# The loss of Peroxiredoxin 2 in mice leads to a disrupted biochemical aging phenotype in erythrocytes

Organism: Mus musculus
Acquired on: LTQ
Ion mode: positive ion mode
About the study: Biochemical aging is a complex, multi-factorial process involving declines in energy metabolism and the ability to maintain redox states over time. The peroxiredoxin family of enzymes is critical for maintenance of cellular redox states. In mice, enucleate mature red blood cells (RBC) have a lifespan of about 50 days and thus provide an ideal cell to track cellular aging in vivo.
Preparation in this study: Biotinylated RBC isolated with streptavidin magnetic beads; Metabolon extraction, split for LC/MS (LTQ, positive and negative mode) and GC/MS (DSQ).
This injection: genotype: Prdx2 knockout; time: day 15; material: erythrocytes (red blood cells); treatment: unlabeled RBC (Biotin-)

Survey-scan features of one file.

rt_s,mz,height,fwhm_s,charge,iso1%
278,315.1,1.4e5,2,-,-
278,336.2,1.2e5,2,-,-
278,269.2,9.6e4,2,-,-
280,615.2,6.6e5,2,1,36
281,223.0,3.4e5,2,1,18
282,558.9,9.6e4,2,1,26
283,576.6,1.2e5,2,-,-
283,586.3,1.2e5,2,1,49
283,445.2,9.5e4,2,1,25
284,585.3,1.7e5,2,-,-
284,727.2,9.3e4,2,1,53
284,594.2,1.9e5,2,-,-
284,604.1,1.5e5,3,1,27
284,595.1,1.3e5,2,1,42
285,603.0,2.1e5,2,-,-
285,611.8,3.0e5,2,1,58
285,608.3,9.3e4,2,1,57
285,760.2,9.1e4,2,-,-
285,620.6,3.9e5,2,1,29
285,771.2,1.2e5,2,1,48
286,630.4,1.9e5,2,-,-
286,782.2,1.3e5,2,1,43
286,626.1,1.0e5,2,1,64
286,638.3,4.3e5,2,1,57
286,534.8,1.5e5,2,-,-
286,528.3,1.3e5,3,1,38
286,793.1,1.3e5,2,1,71
286,634.8,1.2e5,2,-,-
286,535.7,1.1e5,3,-,-
287,647.1,3.5e5,2,1,67
287,542.3,2.0e5,2,1,54
287,648.9,1.9e5,2,1,27
287,640.3,1.7e5,2,1,31
287,643.5,1.4e5,2,1,38
287,804.4,1.3e5,1,1,73
287,556.9,3.0e5,1,-,-
287,656.7,2.4e5,2,-,-
287,549.6,2.0e5,2,-,-
287,657.8,1.8e5,2,-,-
287,551.3,1.3e5,2,1,52
